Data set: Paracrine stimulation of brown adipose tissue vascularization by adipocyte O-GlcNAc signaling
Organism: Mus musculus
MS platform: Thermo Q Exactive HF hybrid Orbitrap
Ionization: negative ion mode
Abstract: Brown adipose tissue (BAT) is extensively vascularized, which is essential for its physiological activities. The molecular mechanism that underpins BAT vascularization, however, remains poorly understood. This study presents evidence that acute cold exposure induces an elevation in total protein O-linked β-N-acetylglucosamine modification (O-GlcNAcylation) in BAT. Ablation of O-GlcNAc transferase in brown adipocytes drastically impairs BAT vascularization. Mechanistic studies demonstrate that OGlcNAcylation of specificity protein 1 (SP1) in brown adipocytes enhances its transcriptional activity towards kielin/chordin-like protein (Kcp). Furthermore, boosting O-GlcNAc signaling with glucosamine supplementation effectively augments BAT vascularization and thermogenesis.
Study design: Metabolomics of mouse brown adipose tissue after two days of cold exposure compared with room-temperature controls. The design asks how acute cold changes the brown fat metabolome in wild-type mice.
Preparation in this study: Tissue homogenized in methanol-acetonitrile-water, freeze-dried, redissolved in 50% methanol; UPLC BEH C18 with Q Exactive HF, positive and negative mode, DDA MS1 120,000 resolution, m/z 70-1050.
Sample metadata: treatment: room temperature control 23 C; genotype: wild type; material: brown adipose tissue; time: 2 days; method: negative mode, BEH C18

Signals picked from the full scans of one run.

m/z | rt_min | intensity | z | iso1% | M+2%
240.0591 | 7.63 | 4.5e4 | - | - | -
224.0278 | 7.63 | 1.9e4 | - | - | -
502.3061 | 7.63 | 1.8e4 | - | - | -
601.3275 | 7.63 | 1.3e4 | - | - | -
565.3028 | 7.64 | 3.5e4 | 1 | 36 | -
249.1494 | 7.65 | 3.7e4 | - | - | -
355.2489 | 7.67 | 6.6e4 | 1 | 22 | -
329.2333 | 7.67 | 6.0e4 | 1 | 18 | -
259.1911 | 7.67 | 1.5e4 | - | - | -
308.0985 | 7.67 | 1.4e4 | - | - | -
308.2229 | 7.68 | 1.6e4 | - | - | -
243.1599 | 7.68 | 1.5e4 | - | - | -
327.1635 | 7.69 | 2.3e5 | - | - | -
357.1740 | 7.69 | 1.5e5 | 1 | 19 | -
327.2176 | 7.69 | 3.4e4 | 1 | 21 | -
321.0768 | 7.70 | 2.4e4 | 1 | 21 | -
369.1740 | 7.71 | 5.3e4 | 1 | 20 | -
281.1367 | 7.71 | 5.1e4 | - | - | -
157.1235 | 7.71 | 2.1e4 | - | - | -
298.1269 | 7.71 | 1.9e4 | - | - | -
349.1245 | 7.71 | 1.4e4 | - | - | -
237.1495 | 7.72 | 9.2e4 | 1 | 15 | -
416.2289 | 7.72 | 9.1e4 | 1 | 21 | -
377.2332 | 7.72 | 6.2e4 | 1 | 21 | -
421.2205 | 7.72 | 3.2e4 | - | - | -
389.2099 | 7.72 | 2.9e4 | 1 | 35 | 36
262.0744 | 7.72 | 1.9e4 | - | - | -
489.2077 | 7.72 | 1.5e4 | - | - | -
248.0798 | 7.73 | 3.3e4 | 2 | 28 | -
297.0470 | 7.73 | 1.5e4 | - | - | -
371.1896 | 7.74 | 2.4e4 | - | - | -
238.0654 | 7.75 | 1.4e4 | - | - | -
325.1478 | 7.76 | 2.5e4 | 1 | 23 | -
271.1912 | 7.77 | 2.9e4 | - | - | -
209.1546 | 7.77 | 1.5e4 | - | - | -
425.1029 | 7.78 | 4.1e4 | 1 | 27 | -
277.1443 | 7.78 | 3.5e4 | 1 | 18 | -
253.1807 | 7.79 | 1.8e4 | - | - | -
200.0120 | 7.80 | 4.4e4 | - | - | -
285.1258 | 7.80 | 1.5e4 | - | - | -
339.1635 | 7.82 | 5.4e4 | - | - | -
533.3112 | 7.82 | 3.3e4 | 1 | 33 | -
550.3012 | 7.82 | 2.4e4 | - | - | -
523.2824 | 7.82 | 1.7e4 | - | - | -
514.2836 | 7.82 | 1.6e4 | - | - | -
353.2333 | 7.85 | 2.9e5 | 1 | 19 | -
369.1740 | 7.85 | 6.3e4 | 1 | 19 | -
355.2489 | 7.85 | 4.8e4 | 1 | 20 | -
416.2290 | 7.85 | 2.6e4 | - | - | -
283.1912 | 7.85 | 2.2e4 | - | - | -
239.1586 | 7.87 | 1.8e4 | - | - | -
377.2332 | 7.88 | 2.5e4 | - | - | -
285.1640 | 7.88 | 2.0e4 | - | - | -
251.1651 | 7.88 | 1.4e4 | - | - | -
305.1757 | 7.89 | 3.8e4 | 1 | 21 | -
325.2019 | 7.89 | 3.7e4 | 1 | 22 | -
390.2495 | 7.89 | 2.8e4 | 1 | 23 | -
407.2398 | 7.89 | 2.8e4 | - | - | -
380.2208 | 7.89 | 2.4e4 | - | - | -
130.9923 | 7.89 | 1.8e4 | - | - | -
379.2100 | 7.90 | 1.3e4 | - | - | -
428.2765 | 7.90 | 1.2e4 | - | - | -
129.9758 | 7.91 | 2.2e5 | - | - | -
374.2547 | 7.92 | 2.6e4 | 1 | 24 | -
364.2259 | 7.92 | 1.9e4 | - | - | -
391.2449 | 7.92 | 1.4e4 | - | - | -
209.1182 | 7.93 | 2.3e4 | - | - | -
174.9561 | 7.93 | 2.1e5 | - | - | -
459.2022 | 7.93 | 1.2e5 | 1 | 28 | -
449.1734 | 7.93 | 1.9e4 | - | - | -
277.1443 | 7.94 | 2.3e4 | - | - | -
431.1710 | 7.94 | 1.4e4 | - | - | -
372.2391 | 7.95 | 6.7e4 | 1 | 21 | -
355.2489 | 7.95 | 2.9e4 | - | - | -
301.1209 | 7.95 | 1.3e4 | - | - | -
333.2071 | 7.96 | 1.4e4 | - | - | -
297.1164 | 7.96 | 1.3e4 | - | - | -
287.2225 | 7.97 | 3.7e4 | - | - | -
506.2518 | 7.97 | 1.6e4 | - | - | -
291.1963 | 7.97 | 1.6e4 | - | - | -
327.2176 | 7.98 | 9.0e4 | 1 | 20 | -
447.1341 | 7.98 | 2.3e4 | - | - | -
395.2050 | 7.98 | 2.1e4 | - | - | -
506.1929 | 7.98 | 1.8e4 | - | - | -
299.0262 | 7.98 | 1.7e4 | - | - | -
443.1973 | 7.98 | 1.5e4 | - | - | -
305.9430 | 7.99 | 1.7e4 | - | - | -
479.1739 | 7.99 | 1.6e4 | - | - | -
489.2028 | 7.99 | 1.5e4 | - | - | -
241.0721 | 8.01 | 4.4e4 | 2 | 25 | -
277.1807 | 8.01 | 3.3e4 | 1 | 17 | -
354.2286 | 8.01 | 2.1e4 | - | - | -
396.2004 | 8.01 | 1.9e4 | - | - | -
379.2101 | 8.01 | 4.9e4 | 1 | 21 | -
483.1512 | 8.01 | 2.6e4 | 1 | 24 | -
447.1973 | 8.01 | 2.1e4 | - | - | -
347.1994 | 8.01 | 1.9e4 | - | - | -
267.1963 | 8.02 | 2.4e4 | - | - | -
373.2345 | 8.02 | 1.9e4 | - | - | -
352.2105 | 8.02 | 1.3e4 | - | - | -
